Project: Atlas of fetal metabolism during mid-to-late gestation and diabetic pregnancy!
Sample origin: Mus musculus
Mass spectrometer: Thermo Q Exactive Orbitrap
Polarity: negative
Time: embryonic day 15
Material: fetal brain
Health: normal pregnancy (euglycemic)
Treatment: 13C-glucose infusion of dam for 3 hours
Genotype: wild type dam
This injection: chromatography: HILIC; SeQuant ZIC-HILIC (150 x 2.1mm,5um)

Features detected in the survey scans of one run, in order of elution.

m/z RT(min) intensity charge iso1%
236.9788 4.58 3.0e4 - -
256.0662 4.58 2.6e4 - -
220.0076 4.58 2.3e4 - -
142.9946 4.58 2.0e4 - -
350.0966 4.58 2.0e4 - -
114.9565 4.58 2.0e4 - -
339.1216 4.58 1.8e4 - -
94.9913 4.58 1.8e4 - -
236.0765 4.58 1.8e4 - -
152.0093 4.58 1.7e4 - -
160.0964 4.63 2.4e5 1 7
235.9525 4.63 1.3e5 - -
236.0037 4.63 1.2e5 - -
219.0885 4.63 1.1e5 - -
399.0785 4.63 1.1e5 - -
146.9644 4.63 8.1e4 - -
322.1131 4.63 7.0e4 - -
348.0898 4.63 6.0e4 - -
130.0808 4.63 5.9e4 - -
400.0813 4.63 5.5e4 - -
160.1238 4.63 5.1e4 - -
401.0845 4.63 4.1e4 - -
273.0754 4.63 3.5e4 - -
264.0730 4.63 3.4e4 - -
150.0157 4.63 2.9e4 - -
130.1060 4.63 2.7e4 - -
231.0976 4.63 2.7e4 - -
130.0898 4.63 2.7e4 - -
130.0653 4.63 2.5e4 - -
444.1969 4.63 2.4e4 - -
300.1190 4.63 2.0e4 - -
253.0304 4.63 1.8e4 - -
158.1171 4.68 1.5e5 1 16
130.0697 4.68 1.1e5 - -
131.0438 4.68 7.0e4 - -
148.0492 4.68 5.2e4 - -
132.0472 4.68 3.1e4 - -
220.1178 4.68 3.0e4 - -
128.0180 4.68 2.9e4 - -
386.1193 4.68 2.4e4 - -
136.0059 4.68 2.3e4 - -
291.0396 4.68 2.1e4 - -
179.0654 4.68 2.1e4 - -
257.0881 4.68 1.9e4 - -
286.0900 4.68 1.6e4 - -
112.0389 4.68 1.4e4 - -
128.0289 4.68 1.4e4 - -
157.0150 4.74 2.4e5 - -
202.1072 4.74 1.8e5 1 15
264.1080 4.74 1.5e5 1 17
173.0077 4.74 1.1e5 - -
158.0184 4.74 9.4e4 - -
176.0551 4.74 7.4e4 1 19
130.1241 4.74 5.5e4 - -
280.0850 4.74 4.7e4 - -
241.1071 4.74 4.3e4 - -
250.0670 4.74 3.4e4 - -
130.0925 4.74 2.0e4 - -
447.2079 4.74 1.8e4 - -
185.0917 4.74 1.7e4 - -
431.1402 4.74 1.5e4 - -
386.1807 4.74 1.3e4 - -
195.0431 4.79 1.8e5 1 18
182.8982 4.79 1.1e5 - -
253.0490 4.79 1.1e5 - -
130.0464 4.79 8.6e4 - -
301.9994 4.79 5.4e4 - -
284.0813 4.79 4.5e4 - -
388.0985 4.79 4.1e4 - -
189.0868 4.79 3.9e4 - -
114.0285 4.79 2.7e4 - -
127.9954 4.79 2.4e4 - -
159.0218 4.79 2.2e4 - -
275.0083 4.79 1.9e4 - -
310.1287 4.79 1.9e4 - -
296.0724 4.79 1.8e4 - -
272.0176 4.79 1.8e4 - -
288.0573 4.79 1.6e4 - -
134.9716 4.79 1.5e4 - -
390.1142 4.84 2.1e5 1 20
322.0076 4.84 1.8e5 - -
248.0765 4.84 1.5e5 - -
342.1216 4.84 9.2e4 - -
144.9739 4.84 7.6e4 - -
145.9972 4.84 7.5e4 - -
188.0350 4.84 6.5e4 - -
244.0307 4.84 5.6e4 - -
198.0533 4.84 5.5e4 - -
147.9942 4.84 4.7e4 - -
127.0498 4.84 4.2e4 - -
317.0994 4.84 4.1e4 - -
100.0389 4.84 3.7e4 - -
390.1325 4.84 3.6e4 - -
184.0967 4.84 3.6e4 - -
319.0756 4.84 3.3e4 - -
148.0362 4.84 3.1e4 - -
165.9963 4.84 3.1e4 - -
209.0401 4.84 2.9e4 - -
232.0251 4.84 2.6e4 - -
148.0377 4.84 2.5e4 - -
343.0619 4.84 2.5e4 - -
182.9776 4.84 2.3e4 - -
231.0224 4.84 2.1e4 - -
244.1180 4.84 2.0e4 - -
138.9860 4.84 2.0e4 - -
359.1303 4.84 1.8e4 - -
153.0291 4.84 1.7e4 - -
150.0380 4.89 1.8e5 - -
182.0115 4.89 1.4e5 - -
74.0232 4.89 1.2e5 - -
139.0133 4.89 5.0e4 - -
104.0338 4.89 4.5e4 - -
283.1322 4.89 4.0e4 - -
320.0612 4.89 3.6e4 - -
149.0543 4.89 3.5e4 - -
168.0264 4.89 3.5e4 - -
148.0891 4.89 3.4e4 - -
134.0808 4.89 2.9e4 - -
210.0430 4.89 2.7e4 - -
418.1817 4.89 2.3e4 - -
82.0283 4.89 2.2e4 - -
337.0869 4.89 2.2e4 - -
148.0600 4.89 2.1e4 - -
147.0415 4.89 2.1e4 - -
265.1219 4.89 2.0e4 - -
357.1326 4.89 1.9e4 - -
384.1509 4.89 1.8e4 - -
185.0555 4.89 1.4e4 - -
183.0271 4.95 1.2e5 - -
320.0098 4.95 1.1e5 - -
192.0320 4.95 9.3e4 - -
293.0982 4.95 5.1e4 - -
146.0394 4.95 4.2e4 - -
404.1660 4.95 3.4e4 - -
146.0640 4.95 3.2e4 - -
134.0266 4.95 2.9e4 - -
219.0973 4.95 2.7e4 - -
325.1131 4.95 1.9e4 - -
266.0619 4.95 1.9e4 - -
84.0438 4.95 1.8e4 - -
95.0235 4.95 1.8e4 - -
289.0545 4.95 1.7e4 - -
143.0446 4.95 1.5e4 - -
145.0603 4.95 1.4e4 - -
329.1230 4.95 1.3e4 - -
203.0661 5.00 1.8e5 1 15
320.1603 5.00 1.3e5 - -
126.9035 5.00 6.1e4 - -
369.0595 5.00 5.1e4 - -
209.0226 5.00 4.3e4 - -
176.0008 5.00 2.9e4 - -
265.0561 5.00 2.6e4 - -
406.1970 5.00 2.4e4 - -
216.0980 5.00 2.4e4 - -
182.9768 5.00 1.8e4 - -
86.0232 5.00 1.8e4 - -
186.9644 5.00 1.4e4 - -
225.0633 5.05 1.7e5 1 15
199.0246 5.05 1.2e5 - -
414.1691 5.05 9.3e4 1 19
298.9553 5.05 8.9e4 - -
185.0206 5.05 5.7e4 - -
180.0322 5.05 3.9e4 - -
230.1024 5.05 3.6e4 - -
125.9893 5.05 3.1e4 - -
206.0762 5.05 3.0e4 - -
429.1525 5.05 2.8e4 - -
336.0778 5.05 2.6e4 - -
329.0649 5.05 2.6e4 - -
116.0490 5.05 2.4e4 - -
199.1097 5.10 2.2e5 - -
198.9606 5.10 1.3e5 - -
259.1291 5.10 1.1e5 - -
346.0896 5.10 1.1e5 - -
199.0441 5.10 8.4e4 - -
344.0740 5.10 8.4e4 - -
155.0446 5.10 7.9e4 - -
448.1209 5.10 6.2e4 - -
316.1154 5.10 4.7e4 - -
387.1162 5.10 4.7e4 - -
467.1167 5.10 4.4e4 - -
125.0265 5.10 3.7e4 - -
347.0171 5.10 3.6e4 - -
299.0068 5.10 3.1e4 - -
338.0721 5.10 2.8e4 - -
203.1575 5.10 2.8e4 - -
315.0377 5.10 2.6e4 - -
447.0900 5.10 2.2e4 - -
368.0715 5.10 2.2e4 - -
124.9700 5.10 1.9e4 - -
158.0445 5.10 1.8e4 - -
226.0379 5.10 1.8e4 - -
141.0654 5.10 1.5e4 - -
242.0422 5.10 1.4e4 - -
315.0017 5.16 1.9e5 - -
198.9639 5.16 1.9e5 - -
325.0351 5.16 1.7e5 - -
425.1083 5.16 9.1e4 1 21
403.1109 5.16 8.8e4 - -
373.0528 5.16 8.4e4 - -
99.0071 5.16 8.2e4 - -
437.1675 5.16 3.9e4 - -
199.0596 5.16 3.4e4 - -
184.8949 5.16 2.9e4 - -
213.0769 5.16 1.9e4 - -
239.0166 5.16 1.8e4 - -
93.0331 5.16 1.6e4 - -
137.0341 5.16 1.4e4 - -
407.0670 5.21 1.8e5 1 12
136.0389 5.21 1.6e5 1 8
380.9875 5.21 1.1e5 1 15
80.9728 5.21 1.1e5 - -
477.0582 5.21 5.5e4 - -
406.0713 5.21 4.8e4 - -
293.1134 5.21 4.7e4 - -
261.0112 5.21 4.7e4 - -
78.9571 5.21 4.1e4 - -
203.0295 5.21 4.0e4 - -
154.0494 5.21 3.6e4 - -
224.0367 5.21 3.5e4 - -
379.0142 5.21 3.0e4 - -
94.9914 5.21 3.0e4 - -
516.1595 5.21 2.8e4 - -
392.0775 5.21 2.7e4 - -
511.0402 5.21 2.5e4 - -
458.9647 5.21 1.9e4 - -
297.0135 5.21 1.8e4 - -
459.1735 5.21 1.7e4 - -
199.0051 5.26 1.8e5 - -
621.1079 5.26 1.4e5 1 20
390.0789 5.26 1.3e5 - -
317.0171 5.26 1.3e5 - -
225.0329 5.26 1.1e5 - -
302.0140 5.26 7.5e4 - -
503.0546 5.26 6.4e4 - -
443.0451 5.26 5.9e4 - -
632.1502 5.26 5.4e4 - -
610.1680 5.26 4.9e4 - -
429.0486 5.26 4.7e4 - -
422.1421 5.26 4.6e4 - -
199.0514 5.26 4.2e4 - -
357.0692 5.26 4.1e4 - -
159.0305 5.26 4.0e4 - -
437.0374 5.26 3.8e4 - -
358.0729 5.26 3.2e4 - -
629.0936 5.26 3.0e4 - -
224.0817 5.26 2.8e4 - -
379.9911 5.26 2.6e4 - -
502.0584 5.26 2.5e4 - -
121.0491 5.26 2.2e4 - -
323.0196 5.26 2.2e4 - -
286.9905 5.26 1.9e4 - -
324.9921 5.26 1.9e4 - -
243.1453 5.26 1.7e4 - -
160.0342 5.26 1.7e4 - -
261.1488 5.26 1.7e4 - -
129.9988 5.26 1.5e4 - -
199.0659 5.31 1.7e5 - -
381.0297 5.31 1.7e5 1 15
157.0240 5.31 1.3e5 - -
183.0287 5.31 1.1e5 - -
399.0499 5.31 1.0e5 - -
182.9560 5.31 9.7e4 - -
265.0087 5.31 9.0e4 - -
190.9881 5.31 6.5e4 - -
199.0157 5.31 6.1e4 - -
191.0452 5.31 6.1e4 - -
158.0274 5.31 6.1e4 - -
199.0547 5.31 5.2e4 - -
643.0895 5.31 4.1e4 - -
298.9626 5.31 4.0e4 - -
96.9833 5.31 2.7e4 - -
184.9530 5.31 2.6e4 - -
160.0236 5.31 2.5e4 - -
359.0750 5.31 2.4e4 - -
603.0134 5.31 2.2e4 - -
277.0140 5.31 1.9e4 - -
166.0599 5.31 1.9e4 - -
326.9827 5.31 1.8e4 - -
230.9852 5.31 1.8e4 - -
156.1015 5.31 1.8e4 - -
305.0007 5.31 1.7e4 - -
199.0081 5.37 1.2e5 - -
191.0881 5.37 9.3e4 - -
391.0317 5.37 8.4e4 - -
191.0485 5.37 8.0e4 - -
191.0092 5.37 7.5e4 - -
450.9785 5.37 7.3e4 - -
363.1050 5.37 6.1e4 - -
129.0565 5.37 4.7e4 - -
413.0452 5.37 4.0e4 - -
261.0051 5.37 3.9e4 - -
113.0341 5.37 3.7e4 - -
373.1004 5.37 3.7e4 - -
96.0076 5.37 3.2e4 - -
217.0147 5.37 3.2e4 - -
109.0391 5.37 2.9e4 - -
191.0067 5.37 2.8e4 - -
398.0527 5.37 2.5e4 - -
171.0399 5.37 2.3e4 - -
409.0733 5.37 2.2e4 - -
450.1075 5.37 2.1e4 - -
254.9943 5.37 2.0e4 - -
514.0971 5.37 1.9e4 - -
432.1056 5.37 1.7e4 - -
193.0353 5.37 1.5e4 - -
127.0386 5.37 1.5e4 - -
85.0280 5.42 2.2e5 - -
146.0807 5.42 1.4e5 - -
442.1216 5.42 1.1e5 1 16
110.0344 5.42 9.3e4 - -
371.9731 5.42 8.0e4 - -
420.1262 5.42 7.3e4 - -
236.9923 5.42 4.2e4 - -
363.0714 5.42 3.9e4 - -
464.1035 5.42 3.8e4 - -
393.1154 5.42 2.8e4 - -
450.9465 5.42 2.2e4 - -
411.0295 5.42 2.1e4 - -
127.0749 5.42 2.1e4 - -
105.0541 5.42 1.9e4 - -
414.1255 5.42 1.9e4 - -
402.1059 5.42 1.9e4 - -
486.0851 5.42 1.8e4 - -
236.0588 5.42 1.7e4 - -
402.9692 5.42 1.6e4 - -
171.0649 5.47 1.7e5 - -
220.0815 5.47 1.4e5 - -
351.0698 5.47 1.2e5 - -
190.9498 5.47 9.4e4 - -
199.0693 5.47 9.4e4 - -
264.0593 5.47 8.8e4 - -
190.9906 5.47 8.2e4 - -
191.0905 5.47 7.1e4 - -
128.9786 5.47 5.3e4 - -
129.0017 5.47 4.4e4 - -
388.0800 5.47 4.3e4 - -
184.8923 5.47 3.7e4 - -
433.1922 5.47 3.2e4 - -
129.0226 5.47 2.9e4 - -
214.0819 5.47 2.6e4 - -
166.0212 5.47 2.4e4 - -
279.0976 5.47 2.1e4 - -
226.9530 5.47 1.8e4 - -
185.0429 5.47 1.6e4 - -
242.0366 5.47 1.6e4 - -
100.0025 5.47 1.3e4 - -
152.9943 5.52 1.9e5 - -
173.0553 5.52 1.9e5 1 11
115.0021 5.52 1.6e5 - -
293.9962 5.52 1.2e5 - -
182.9378 5.52 8.2e4 - -
187.0961 5.52 7.6e4 - -
116.0370 5.52 4.2e4 - -
116.0846 5.52 3.7e4 - -
453.1642 5.52 3.6e4 - -
243.0743 5.52 2.9e4 - -
326.0594 5.52 2.7e4 - -
349.0515 5.52 2.2e4 - -
465.0872 5.52 2.1e4 - -
94.9822 5.52 1.8e4 - -
216.0137 5.52 1.5e4 - -
376.1170 5.57 8.8e4 - -
435.0876 5.57 8.7e4 1 16
183.0303 5.57 8.3e4 - -
433.1212 5.57 4.9e4 - -
343.0519 5.57 4.1e4 - -
129.0335 5.57 4.1e4 - -
171.0762 5.57 3.9e4 - -
317.0978 5.57 2.8e4 - -
113.9943 5.57 2.7e4 - -
412.1081 5.57 2.5e4 - -
480.1384 5.57 2.0e4 - -
304.0517 5.57 1.9e4 - -
345.0216 5.57 1.8e4 - -
327.0436 5.57 1.8e4 - -
475.1461 5.57 1.6e4 - -
265.0434 5.63 5.0e4 - -
116.0566 5.63 4.3e4 - -
207.0499 5.63 3.7e4 - -
148.0614 5.63 3.6e4 - -
116.1026 5.63 3.4e4 - -
192.0866 5.63 3.2e4 - -
213.0006 5.63 3.2e4 - -
239.5658 5.63 2.7e4 - -
308.0980 5.63 1.8e4 - -
152.0338 5.63 1.5e4 - -
150.0406 5.68 1.5e5 - -
182.9352 5.68 1.1e5 - -
184.9666 5.68 5.9e4 - -
364.9836 5.68 4.5e4 - -
208.0689 5.68 2.1e4 - -
377.1407 5.68 2.0e4 - -
306.0568 5.68 1.8e4 - -
336.1191 5.68 1.7e4 - -
166.0453 5.68 1.7e4 - -
94.9759 5.68 1.6e4 - -
233.0769 5.73 9.0e4 - -
784.1474 5.73 7.3e4 1 36
116.0596 5.73 5.8e4 - -
